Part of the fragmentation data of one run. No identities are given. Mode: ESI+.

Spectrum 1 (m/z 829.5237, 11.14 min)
109.105[119], 149.136[172], 243.088[125], 313.278[121], 333.205[420], 335.252[181], 377.272[200], 437.228[121],
519.292[999], 520.297[701], 521.311[126], 551.280[921], 552.296[247], 567.553[121], 573.486[284], 667.456[105],
771.478[132], 827.481[116]

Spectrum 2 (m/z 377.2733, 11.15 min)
93.064[27], 95.052[57], 113.061[186], 140.985[30], 153.129[25], 157.016[40], 171.009[34], 191.119[28],
195.077[26], 201.007[29], 295.267[114], 296.267[67], 351.213[34], 369.235[24], 377.268[999]

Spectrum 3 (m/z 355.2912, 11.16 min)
91.055[21], 95.050[397], 96.053[54], 109.071[21], 109.103[34], 113.061[999], 114.065[106], 137.099[22],
147.118[25], 259.241[20], 277.253[463], 278.256[51], 295.264[154], 296.267[30]

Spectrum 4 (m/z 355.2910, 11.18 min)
87.046[23], 91.057[21], 93.072[25], 95.051[623], 95.086[40], 96.053[53], 105.072[24], 109.068[30],
113.062[999], 114.066[48], 133.104[33], 277.253[359], 278.258[52], 295.262[155], 296.266[31]

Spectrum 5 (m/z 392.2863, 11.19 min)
80.049[20], 95.087[42], 108.045[175], 109.100[23], 110.061[105], 136.041[999], 137.044[86], 138.054[33],
154.050[160], 164.037[37], 206.085[41], 220.097[25], 234.115[29], 239.237[26], 248.132[31], 348.289[57],
374.271[163], 375.274[34]

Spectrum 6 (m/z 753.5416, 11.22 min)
125.023[40], 184.076[25], 277.180[22], 342.279[35], 377.266[999], 378.269[172], 379.268[27], 399.249[732],
400.253[163], 401.259[32], 403.283[61]

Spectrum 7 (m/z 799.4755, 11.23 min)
147.126[66], 306.280[71], 313.179[119], 331.187[415], 332.173[63], 377.263[122], 451.191[66], 469.279[69],
491.262[999], 492.265[171], 531.255[211], 532.266[94], 549.268[106], 563.283[71], 701.375[214], 702.394[104],
781.450[482], 782.448[195]

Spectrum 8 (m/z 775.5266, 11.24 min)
95.087[50], 109.102[34], 133.103[30], 135.119[31], 151.113[63], 184.072[52], 245.194[31], 253.140[63],
273.185[31], 291.196[58], 307.228[126], 365.222[44], 392.279[50], 393.284[37], 395.277[104], 399.250[999],
400.256[208], 403.281[276]

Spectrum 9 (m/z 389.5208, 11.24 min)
95.085[44], 108.045[186], 110.059[84], 136.018[52], 136.041[999], 138.055[41], 154.052[120], 164.039[42],
180.065[20], 206.083[42], 220.099[26], 239.235[58], 248.134[26], 262.140[26], 348.297[36], 374.271[135]

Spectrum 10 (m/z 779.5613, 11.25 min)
93.074[33], 133.102[42], 135.084[47], 151.119[32], 184.076[119], 233.198[33], 253.142[39], 273.187[69],
291.196[40], 307.230[102], 335.260[43], 365.234[44], 392.284[93], 399.251[846], 400.256[246], 403.282[999],
404.285[199], 405.289[80]

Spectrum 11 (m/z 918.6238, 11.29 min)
225.162[36], 227.142[34], 229.163[38], 319.240[56], 337.253[190], 338.257[118], 357.278[42], 380.185[37],
490.295[999], 491.238[37], 491.296[296], 492.301[72], 508.309[218], 526.315[72], 527.322[43], 846.559[52],
864.591[45], 900.603[44]

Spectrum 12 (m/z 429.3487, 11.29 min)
105.073[181], 149.098[245], 151.079[155], 159.121[119], 163.080[93], 163.113[192], 165.094[999], 166.097[220],
175.079[89], 175.112[77], 177.094[108], 178.097[76], 187.116[92], 189.089[119], 191.111[331], 203.107[124],
205.124[275], 219.141[158]

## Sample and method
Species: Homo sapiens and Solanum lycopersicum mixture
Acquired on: maXis
Sample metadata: material: mixture of human serum (NIST SRM 1950), human fecal extracts and tomato seedling extract; serum percent: 0; extract: 70/30 methanol/water, SPE Oasis HLB
Title: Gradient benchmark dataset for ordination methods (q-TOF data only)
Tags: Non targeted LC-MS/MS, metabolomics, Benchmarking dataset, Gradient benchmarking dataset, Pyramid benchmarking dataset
